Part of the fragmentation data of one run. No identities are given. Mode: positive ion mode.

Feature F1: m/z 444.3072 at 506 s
[101.0963]=0.06
[199.0722]=0.12
[299.1609]=0.23
[315.1794]=0.05
[399.2513]=1.00
[400.2516]=0.24
[401.2564]=0.04

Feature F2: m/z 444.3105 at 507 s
[101.0955]=0.07
[199.0728]=0.14
[299.1602]=0.22
[399.2497]=1.00
[400.2522]=0.20

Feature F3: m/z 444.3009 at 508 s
[101.0961]=0.10
[143.0098]=0.06
[199.0731]=0.19
[299.1596]=0.25
[300.1621]=0.07
[399.2513]=1.00
[400.2538]=0.22

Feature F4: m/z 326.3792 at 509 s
[87.0459]=0.22
[145.0838]=0.10
[169.9450]=0.10
[180.0702]=0.07
[184.2125]=0.08
[197.0633]=0.08
[217.8120]=0.08
[282.2798]=0.18
[307.2249]=0.06
[307.2461]=0.12
[309.2883]=0.11
[311.1685]=0.08
[324.3541]=0.36
[326.3799]=1.00

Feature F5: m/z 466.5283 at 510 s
[88.0488]=0.16
[125.1345]=0.19
[127.1512]=0.17
[133.0871]=0.41
[162.9129]=0.15
[189.1160]=0.18
[195.1257]=0.15
[239.1456]=0.16
[355.1459]=0.20
[399.2462]=0.53
[423.3423]=0.17
[449.3804]=0.34
[451.3604]=1.00
[458.7853]=0.20

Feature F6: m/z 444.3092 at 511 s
[101.0988]=0.04
[199.0725]=0.15
[299.1629]=0.18
[300.1687]=0.05
[399.2499]=1.00
[400.2553]=0.22

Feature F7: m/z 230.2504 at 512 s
[127.0076]=0.86
[149.0720]=0.63
[154.1414]=0.69
[169.0315]=0.74
[190.8999]=0.60
[207.9205]=1.00
[212.2295]=0.66

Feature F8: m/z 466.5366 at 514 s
[89.0590]=0.12
[133.0808]=0.05
[177.1171]=0.05
[267.1470]=0.06
[283.1754]=0.10
[385.7323]=0.04
[421.3435]=0.04
[423.3329]=0.05
[447.3989]=0.06
[448.3997]=0.06
[451.3595]=0.19
[463.3018]=0.04
[464.3005]=0.05
[466.5340]=1.00

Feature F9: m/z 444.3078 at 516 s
[101.0975]=0.05
[199.0727]=0.18
[299.1655]=0.30
[399.2515]=1.00
[400.2561]=0.15

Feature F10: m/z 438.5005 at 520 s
[87.0468]=0.12
[109.1000]=0.14
[119.0169]=0.09
[133.0875]=0.24
[140.1419]=0.10
[146.9854]=0.10
[239.1508]=0.31
[240.2110]=0.09
[273.2432]=0.10
[421.3503]=0.38
[422.3717]=0.10
[423.3381]=0.35
[436.2199]=0.13
[438.5047]=1.00

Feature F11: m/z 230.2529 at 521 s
[97.1047]=0.64
[139.0509]=0.74
[148.0873]=0.55
[150.0640]=0.93
[161.9550]=0.64
[212.2411]=1.00
[213.1841]=0.60

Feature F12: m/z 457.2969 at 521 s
[85.0979]=0.30
[115.0754]=1.00
[123.1147]=0.33
[238.8426]=0.27
[245.0434]=0.29
[265.1684]=0.27
[284.8953]=0.25
[297.1436]=0.29
[315.1755]=0.40
[340.7214]=0.27
[380.2060]=0.24
[415.2073]=0.48
[441.3127]=0.90
[455.3601]=0.27

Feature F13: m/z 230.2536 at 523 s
[131.0607]=1.00
[208.8784]=0.69
[212.2338]=1.00

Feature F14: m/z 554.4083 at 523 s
[87.0450]=0.50
[89.0600]=0.51
[133.0838]=0.76
[221.1347]=0.35
[282.2762]=0.34
[295.2749]=0.33
[296.2604]=1.00
[301.2686]=0.31
[327.2025]=0.25
[537.4393]=0.23
[539.4171]=0.60
[551.3707]=0.30
[551.5197]=0.59
[552.5269]=0.43

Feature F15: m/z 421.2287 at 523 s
[133.0885]=0.01
[146.9801]=0.07
[149.0244]=0.02
[171.1484]=0.01
[203.0466]=0.01
[213.1840]=0.01
[221.0555]=0.04
[239.1665]=0.01
[321.1451]=0.13
[322.1475]=0.03
[405.3596]=0.02
[406.3264]=0.01
[419.2691]=0.02
[421.2334]=1.00

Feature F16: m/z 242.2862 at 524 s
[81.0059]=0.01
[81.0695]=0.01
[84.0785]=0.01
[85.1018]=0.02
[123.1011]=0.01
[123.1152]=0.01
[127.1379]=0.01
[142.1609]=0.02
[184.2056]=0.01
[186.2214]=0.02
[209.1613]=0.01
[210.9316]=0.01
[225.1127]=0.01
[242.2855]=1.00

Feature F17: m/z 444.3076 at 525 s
[101.0960]=0.05
[199.0752]=0.08
[299.1629]=0.22
[399.2500]=1.00
[400.2607]=0.21
[401.2619]=0.04

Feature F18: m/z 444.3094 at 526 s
[101.0947]=0.05
[143.0102]=0.04
[199.0733]=0.21
[299.1618]=0.28
[399.2511]=1.00
[400.2539]=0.15

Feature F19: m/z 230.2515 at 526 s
[83.0844]=0.06
[100.9972]=0.03
[113.1343]=0.05
[119.0802]=0.09
[125.0988]=0.06
[165.9960]=0.05
[172.0788]=0.04
[212.2387]=0.09
[230.2490]=1.00

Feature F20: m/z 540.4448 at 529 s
[133.0859]=0.29
[134.0918]=0.18
[256.2646]=0.41
[282.2773]=1.00
[283.2732]=0.31
[284.2983]=0.19
[285.2764]=0.18
[299.3145]=0.20
[311.2931]=0.25
[523.4212]=0.62
[524.4320]=0.34
[537.5371]=0.38
[538.5888]=0.27
[540.4513]=0.66

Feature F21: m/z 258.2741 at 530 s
[90.0601]=0.60
[90.9769]=0.60
[142.1236]=0.55
[143.1273]=0.60
[145.0661]=0.45
[196.1305]=0.57
[200.8691]=0.49
[225.1752]=0.47
[230.2473]=0.53
[234.9176]=0.77
[240.2657]=1.00
[241.1536]=0.60
[241.8531]=0.70
[253.8636]=0.62

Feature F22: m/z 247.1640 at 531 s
[107.0597]=0.05
[124.0580]=0.06
[124.0864]=1.00
[148.0869]=0.14
[165.1233]=0.05
[189.1167]=0.06
[223.1463]=0.05
[247.1606]=0.22

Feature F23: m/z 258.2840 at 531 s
[142.1234]=0.55
[156.8894]=0.59
[183.0761]=0.82
[188.1192]=1.00
[188.9087]=0.70
[216.8440]=0.41
[230.1375]=0.36
[233.9413]=0.66
[235.8985]=0.50
[240.2680]=0.55
[242.1557]=0.89
[251.9135]=0.84
[256.7736]=0.68

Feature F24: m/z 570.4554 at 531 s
[89.0608]=0.19
[90.0640]=0.12
[133.0835]=0.15
[173.0786]=0.16
[177.1093]=0.12
[221.1385]=0.11
[227.2022]=0.13
[371.2325]=0.12
[421.2320]=0.41
[553.4243]=0.22
[555.4237]=0.16
[568.3965]=0.15
[568.4723]=0.11
[570.4532]=1.00

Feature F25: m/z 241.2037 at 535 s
[95.0854]=0.04
[95.9011]=0.04
[123.1155]=0.30
[125.1605]=0.03
[140.1573]=0.05
[142.1623]=0.13
[143.1639]=0.06
[180.1445]=0.04
[184.2071]=0.08
[186.2199]=0.12
[205.1672]=0.03
[208.9781]=0.03
[236.8819]=0.03
[241.2030]=1.00

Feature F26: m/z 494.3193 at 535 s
[89.0614]=0.21
[133.0857]=0.17
[253.0416]=0.42
[283.1694]=0.15
[309.1062]=0.43
[365.1675]=0.42
[366.1738]=0.13
[421.2292]=0.60
[422.2326]=0.20
[477.2913]=1.00
[478.2943]=0.37
[479.3962]=0.58
[491.5458]=0.10
[494.3187]=0.15

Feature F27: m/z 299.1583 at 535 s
[89.0626]=0.17
[147.1138]=0.19
[156.1761]=0.12
[156.9375]=0.12
[158.1916]=0.15
[184.2081]=0.20
[186.2228]=0.17
[199.0788]=0.15
[239.1521]=0.18
[239.2380]=0.19
[240.2421]=0.13
[274.8921]=0.18
[283.1772]=0.65
[299.1581]=1.00

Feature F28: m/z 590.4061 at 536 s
[87.0442]=0.14
[89.0613]=0.14
[131.0721]=0.17
[177.1079]=0.22
[310.3097]=1.00
[327.3452]=0.13
[421.2333]=0.27
[447.2531]=0.15
[569.7394]=0.16
[573.3958]=0.24
[587.4018]=0.19
[587.5377]=0.15
[588.3699]=0.16
[588.5375]=0.19

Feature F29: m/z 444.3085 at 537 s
[101.0960]=0.06
[199.0727]=0.15
[299.1617]=0.29
[300.1653]=0.06
[399.2505]=1.00
[400.2531]=0.16

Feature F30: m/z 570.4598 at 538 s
[89.0608]=0.27
[117.0932]=0.23
[133.0865]=0.56
[157.1198]=0.19
[173.0780]=0.16
[175.1333]=0.41
[177.1158]=0.47
[215.1432]=0.18
[371.2298]=0.33
[421.2310]=0.28
[553.4378]=0.59
[554.3800]=0.30
[568.3992]=0.35
[570.4588]=1.00

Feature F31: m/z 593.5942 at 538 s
[87.0457]=0.15
[89.0591]=0.11
[177.1175]=0.08
[309.3261]=0.10
[310.3125]=1.00
[311.3116]=0.32
[327.3356]=0.26
[574.3953]=0.10
[590.4352]=0.25
[590.5999]=0.15
[591.3727]=0.21
[591.4137]=0.10
[591.6156]=0.11
[593.6017]=0.59

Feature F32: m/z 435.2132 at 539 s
[98.9868]=0.23
[113.1257]=0.18
[115.0745]=0.18
[120.0932]=0.13
[134.0947]=0.12
[146.9814]=0.16
[152.9536]=0.12
[239.1520]=0.16
[268.9095]=0.12
[321.1404]=0.39
[326.1651]=0.11
[421.3538]=0.40
[433.2986]=0.22
[435.2168]=1.00

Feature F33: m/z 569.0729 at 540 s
[81.0313]=0.37
[89.0613]=0.32
[117.0933]=0.74
[133.0852]=0.36
[173.0852]=0.27
[177.1127]=0.46
[186.1240]=0.43
[233.1730]=0.35
[282.2804]=0.28
[371.2379]=0.32
[421.2303]=0.41
[422.2419]=0.28
[553.4358]=1.00
[554.4342]=0.31

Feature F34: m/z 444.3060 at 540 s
[199.0728]=0.11
[299.1621]=0.40
[300.1626]=0.04
[399.2502]=1.00
[400.2549]=0.20

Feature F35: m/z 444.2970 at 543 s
[101.0970]=0.04
[199.0730]=0.18
[299.1620]=0.23
[399.2509]=1.00
[400.2550]=0.15

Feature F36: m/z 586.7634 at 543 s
[87.0454]=0.30
[117.0932]=0.26
[133.0839]=0.49
[227.1301]=0.16
[233.1740]=0.18
[273.1856]=0.21
[284.2657]=0.19
[291.2160]=0.16
[421.2332]=0.31
[567.4597]=0.38
[568.4529]=0.21
[569.4451]=0.19
[584.4078]=0.22
[584.4675]=1.00

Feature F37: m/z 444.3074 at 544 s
[101.0969]=0.08
[199.0733]=0.16
[299.1599]=0.24
[399.2505]=1.00
[400.2539]=0.17

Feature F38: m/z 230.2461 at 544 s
[129.0668]=0.04
[139.0790]=0.03
[150.0654]=0.03
[188.0741]=0.02
[196.9305]=0.01
[210.8913]=0.02
[227.0159]=0.02
[230.2478]=1.00

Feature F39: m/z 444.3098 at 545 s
[89.0608]=0.06
[199.0746]=0.13
[299.1619]=0.30
[399.2507]=1.00
[400.2529]=0.21
[401.2589]=0.05

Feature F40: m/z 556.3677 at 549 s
[85.0994]=0.38
[87.0469]=0.30
[89.0602]=0.48
[133.0858]=0.35
[203.1235]=0.25
[223.0654]=0.25
[299.0583]=0.43
[327.2091]=0.46
[537.4446]=0.74
[539.4207]=0.61
[540.4146]=0.29
[541.3961]=0.28
[554.4377]=1.00
[556.3722]=0.86

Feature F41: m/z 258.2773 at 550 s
[77.0081]=0.07
[83.0881]=0.04
[90.9768]=0.17
[123.1177]=0.04
[127.0969]=0.06
[142.1667]=0.06
[147.0840]=0.05
[154.9329]=0.06
[159.1504]=0.04
[162.9462]=0.04
[240.2901]=0.05
[244.0386]=0.04
[252.9479]=0.04
[258.2797]=1.00

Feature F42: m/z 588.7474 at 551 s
[89.0606]=0.41
[99.0802]=0.22
[117.0905]=1.00
[175.1334]=0.43
[186.1256]=0.41
[215.1440]=0.35
[233.1749]=0.26
[291.2204]=0.31
[310.3125]=0.40
[331.2072]=0.23
[421.2285]=0.71
[447.2988]=0.24
[574.4171]=0.34
[585.3842]=0.22

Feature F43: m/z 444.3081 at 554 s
[199.0729]=0.13
[299.1630]=0.22
[399.2501]=1.00
[400.2545]=0.13

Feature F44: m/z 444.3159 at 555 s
[101.0958]=0.08
[199.0724]=0.21
[299.1610]=0.20
[399.2502]=1.00
[400.2568]=0.22

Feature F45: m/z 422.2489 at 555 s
[85.0952]=0.08
[89.0593]=0.21
[133.0817]=0.10
[146.9823]=0.82
[195.1217]=0.19
[203.0427]=0.10
[221.0555]=0.38
[223.1247]=0.08
[239.1441]=0.09
[321.1440]=1.00
[322.1500]=0.24
[377.3252]=0.12
[407.3353]=0.29
[407.3761]=0.07

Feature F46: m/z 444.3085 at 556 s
[101.0945]=0.07
[199.0709]=0.15
[299.1614]=0.30
[300.1620]=0.04
[399.2503]=1.00
[400.2555]=0.22

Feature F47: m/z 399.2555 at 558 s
[83.0863]=0.05
[101.0960]=0.23
[143.0114]=0.06
[199.0733]=0.74
[200.0765]=0.04
[299.1619]=1.00
[300.1646]=0.15
[399.2510]=0.82

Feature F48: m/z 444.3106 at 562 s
[101.0967]=0.06
[199.0717]=0.13
[299.1617]=0.21
[300.1616]=0.05
[399.2500]=1.00
[400.2541]=0.14

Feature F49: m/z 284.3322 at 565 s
[89.0615]=0.04
[151.0978]=0.03
[151.1494]=0.03
[174.8978]=0.03
[197.8637]=0.03
[206.8763]=0.05
[232.8918]=0.03
[239.1420]=0.05
[241.2412]=0.04
[242.1528]=0.03
[242.2923]=0.03
[251.2032]=0.03
[261.9273]=0.03
[284.3323]=1.00

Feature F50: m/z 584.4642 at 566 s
[87.0443]=0.71
[89.0616]=1.00
[117.0923]=0.25
[133.0835]=0.44
[175.1250]=0.25
[276.8489]=0.30
[282.2831]=0.68
[283.2618]=0.31
[371.2223]=0.48
[435.1944]=0.27
[565.4442]=0.28
[567.4422]=0.89
[568.4745]=0.34
[582.4667]=0.29

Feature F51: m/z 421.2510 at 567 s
[146.9809]=0.45
[203.0450]=0.17
[221.0548]=0.27
[222.0578]=0.04
[321.1446]=1.00
[322.1445]=0.09
[405.3586]=0.10
[419.2781]=0.18

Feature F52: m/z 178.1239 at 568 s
[84.0791]=0.06
[91.0564]=0.11
[119.0472]=0.31
[126.9684]=0.07
[178.1240]=1.00

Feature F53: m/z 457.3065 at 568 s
[89.0598]=0.19
[90.9755]=0.29
[115.0745]=1.00
[133.0848]=0.20
[270.2384]=0.29
[271.1552]=0.25
[276.2006]=0.27
[315.1811]=0.44
[399.2542]=0.31
[413.2380]=0.18
[441.3240]=0.66
[449.7903]=0.19
[455.2710]=0.26
[455.3291]=0.28

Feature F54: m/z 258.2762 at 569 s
[90.9754]=1.00
[134.1408]=0.59
[159.0822]=0.43
[159.9623]=0.46
[175.0309]=0.52
[190.9028]=0.41
[217.1954]=0.56
[240.1535]=0.85
[240.2634]=0.43
[242.1512]=0.61
[249.9086]=0.43

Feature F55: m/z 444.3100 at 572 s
[101.0960]=0.06
[199.0719]=0.10
[299.1586]=0.25
[300.1684]=0.05
[399.2507]=1.00
[400.2551]=0.21

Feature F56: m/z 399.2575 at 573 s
[83.0861]=0.05
[101.0959]=0.23
[143.0119]=0.06
[199.0733]=0.64
[299.1617]=1.00
[300.1655]=0.12

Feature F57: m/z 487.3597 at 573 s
[89.0612]=0.16
[133.0841]=0.15
[177.1096]=0.14
[371.7468]=0.11
[399.2481]=0.19
[400.2577]=0.12
[421.2315]=0.41
[441.3223]=0.10
[453.3001]=0.10
[467.3631]=0.14
[471.3239]=0.15
[485.3473]=0.14
[485.3794]=0.14
[487.3639]=1.00

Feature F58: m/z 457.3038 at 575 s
[115.0765]=0.81
[247.2071]=0.24
[315.1796]=0.88
[316.1750]=0.31
[399.2475]=0.36
[413.2219]=0.30
[414.2325]=0.25
[437.3564]=0.22
[441.3225]=1.00
[442.3173]=0.37
[443.2419]=0.27
[455.1934]=0.23
[455.2679]=0.33
[455.3346]=0.36

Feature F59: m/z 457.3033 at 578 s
[89.0584]=0.29
[115.0792]=1.00
[121.0612]=0.32
[133.0849]=0.48
[199.0733]=0.20
[299.1617]=0.19
[315.1714]=0.36
[399.2543]=0.38
[437.3454]=0.33
[438.3454]=0.22
[438.4401]=0.21
[441.3189]=0.65
[442.3340]=0.27
[455.3395]=0.19

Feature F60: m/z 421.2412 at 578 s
[89.0594]=0.04
[133.0852]=0.06
[141.0914]=0.06
[146.9815]=0.63
[147.9857]=0.06
[171.1361]=0.07
[203.0442]=0.11
[221.0542]=0.61
[321.1441]=1.00
[322.1440]=0.10
[405.3626]=0.09
[407.3364]=0.06
[419.2756]=0.20

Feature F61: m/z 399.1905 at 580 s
[83.0853]=0.05
[98.9843]=0.05
[101.0961]=0.30
[143.0101]=0.05
[199.0730]=0.62
[200.0752]=0.05
[299.1617]=1.00
[300.1638]=0.10

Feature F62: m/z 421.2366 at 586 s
[89.0608]=0.02
[141.0900]=0.01
[146.9818]=0.06
[195.1187]=0.01
[203.0431]=0.02
[221.0538]=0.07
[223.1200]=0.01
[247.0705]=0.01
[321.1435]=0.13
[322.1446]=0.02
[377.3305]=0.01
[405.3581]=0.01
[419.2760]=0.02
[421.2327]=1.00

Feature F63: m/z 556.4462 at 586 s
[87.0438]=0.62
[89.0608]=0.36
[90.0638]=0.18
[133.0868]=0.34
[177.1100]=0.21
[203.1288]=0.22
[265.1614]=0.24
[421.2305]=0.27
[509.5039]=0.28
[537.4419]=0.45
[538.4464]=0.21
[539.4157]=0.28
[554.4313]=0.87
[556.4416]=1.00

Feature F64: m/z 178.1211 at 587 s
[91.0561]=0.07
[119.0495]=0.44
[120.0519]=0.08
[154.9790]=0.05
[178.1233]=1.00

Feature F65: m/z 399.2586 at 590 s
[83.0866]=0.04
[101.0960]=0.24
[143.0100]=0.05
[199.0730]=0.74
[200.0763]=0.04
[243.1001]=0.04
[299.1621]=1.00
[300.1638]=0.10

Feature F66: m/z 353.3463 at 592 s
[80.9474]=0.49
[132.9885]=0.30
[133.0867]=0.32
[140.9662]=0.30
[199.0694]=0.42
[214.9538]=0.32
[218.9228]=0.57
[230.1604]=0.28
[255.1337]=0.32
[299.1559]=0.39
[310.3092]=1.00
[311.1305]=0.29
[335.2809]=0.80
[351.2320]=0.32

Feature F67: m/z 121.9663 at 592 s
[83.0558]=0.05
[108.9320]=0.08
[121.9664]=1.00

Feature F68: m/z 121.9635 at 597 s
[103.9576]=0.06
[121.9670]=1.00

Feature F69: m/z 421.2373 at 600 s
[133.0866]=0.01
[146.9827]=0.09
[203.0413]=0.02
[221.0550]=0.06
[321.1436]=0.14
[322.1474]=0.01
[405.3590]=0.01
[407.3317]=0.01
[419.2794]=0.04
[421.2322]=1.00

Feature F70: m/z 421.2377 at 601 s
[146.9816]=0.09
[177.1136]=0.01
[195.1209]=0.01
[203.0434]=0.01
[221.0553]=0.05
[223.1210]=0.01
[321.1444]=0.14
[322.1428]=0.02
[405.3586]=0.02
[419.2760]=0.03
[421.2331]=1.00

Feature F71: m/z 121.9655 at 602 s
[103.9541]=0.04
[121.9659]=1.00

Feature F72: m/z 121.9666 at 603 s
[100.9502]=0.04
[121.9658]=1.00

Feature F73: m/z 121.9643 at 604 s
[103.9523]=0.04
[113.9630]=0.09
[121.9655]=1.00

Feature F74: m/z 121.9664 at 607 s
[120.0770]=0.07
[121.9657]=1.00

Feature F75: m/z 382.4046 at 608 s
[87.0456]=0.26
[88.0482]=0.13
[90.9776]=0.11
[145.0909]=0.08
[195.1264]=0.11
[255.0571]=0.09
[257.2483]=0.12
[335.2841]=0.13
[337.2257]=0.10
[363.3094]=0.42
[364.3090]=0.08
[367.2634]=0.12
[380.2853]=0.09
[382.4047]=1.00

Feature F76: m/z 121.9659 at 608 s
[95.0859]=0.05
[103.9539]=0.16
[121.9660]=1.00

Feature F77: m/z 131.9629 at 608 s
[86.0942]=0.12
[103.9542]=0.05
[121.9664]=1.00
[130.1578]=0.07
[131.9604]=0.44

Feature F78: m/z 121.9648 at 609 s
[121.1050]=0.07
[121.9661]=1.00
[122.0958]=0.19

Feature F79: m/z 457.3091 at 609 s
[78.9756]=0.26
[94.8829]=0.27
[108.9625]=0.22
[115.0716]=0.38
[133.0892]=0.38
[140.1465]=0.26
[163.0013]=0.23
[232.1345]=0.23
[315.1800]=0.96
[373.2228]=0.29
[399.2430]=0.30
[438.3242]=0.34
[441.3151]=1.00
[455.3102]=0.35

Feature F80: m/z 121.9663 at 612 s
[80.9415]=0.03
[103.9630]=0.06
[121.9655]=1.00

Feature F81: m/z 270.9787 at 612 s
[133.0818]=0.47
[135.0038]=1.00
[140.9071]=0.43
[158.1903]=0.40
[201.0444]=0.45
[215.9975]=0.48
[223.1270]=0.74
[240.2347]=0.55
[241.0334]=0.65
[254.0835]=0.81
[255.2569]=0.50

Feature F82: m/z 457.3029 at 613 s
[137.0629]=0.35
[177.1163]=0.50
[199.1306]=0.44
[289.7883]=0.39
[291.2290]=0.44
[315.1787]=0.41
[399.2504]=0.95
[437.3514]=0.41
[441.3224]=1.00
[442.3217]=0.54
[454.3650]=0.42
[455.1407]=0.45
[455.3449]=0.36
[457.3018]=0.62

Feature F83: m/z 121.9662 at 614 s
[80.9301]=0.02
[99.9513]=0.04
[121.9658]=1.00

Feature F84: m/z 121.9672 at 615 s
[110.9442]=0.03
[121.9660]=1.00

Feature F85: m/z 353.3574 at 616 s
[80.9481]=0.30
[89.0623]=0.22
[125.9843]=0.26
[161.0217]=0.30
[195.1257]=0.43
[216.7895]=0.23
[216.9243]=0.35
[247.1723]=0.25
[255.1299]=0.34
[299.1553]=0.31
[310.3099]=1.00
[311.3239]=0.30
[335.2779]=0.29
[350.2293]=0.23

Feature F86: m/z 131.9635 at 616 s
[86.0991]=0.07
[121.9661]=1.00
[122.9728]=0.05
[131.9604]=0.57

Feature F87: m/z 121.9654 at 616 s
[105.0713]=0.05
[121.9657]=1.00

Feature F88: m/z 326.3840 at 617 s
[80.9495]=0.08
[87.0439]=0.21
[90.9792]=0.20
[135.0066]=0.09
[186.2217]=0.14
[187.2337]=0.09
[190.9697]=0.07
[225.2017]=0.09
[255.2008]=0.08
[282.2528]=0.07
[282.2811]=0.17
[310.3109]=0.09
[311.3024]=0.08
[324.3605]=1.00

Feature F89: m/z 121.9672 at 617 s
[100.9495]=0.03
[121.9669]=1.00

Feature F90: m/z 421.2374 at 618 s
[133.0897]=0.01
[146.9814]=0.09
[203.0432]=0.01
[221.0541]=0.07
[321.1428]=0.18
[322.1473]=0.03
[405.3604]=0.01
[407.3328]=0.01
[419.2804]=0.03
[421.2332]=1.00

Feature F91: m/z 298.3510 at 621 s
[106.9469]=0.19
[111.0890]=0.19
[137.0926]=0.17
[143.0061]=0.18
[158.1903]=0.16
[158.9643]=0.19
[171.0079]=0.18
[180.0246]=0.18
[186.2161]=0.20
[199.0740]=0.25
[220.9449]=0.17
[254.2567]=0.27
[277.9906]=0.17
[283.1721]=1.00

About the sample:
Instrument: maXis
Study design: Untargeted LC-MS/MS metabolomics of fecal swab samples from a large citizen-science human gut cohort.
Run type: blank
Data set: AmericanGut3K dataset
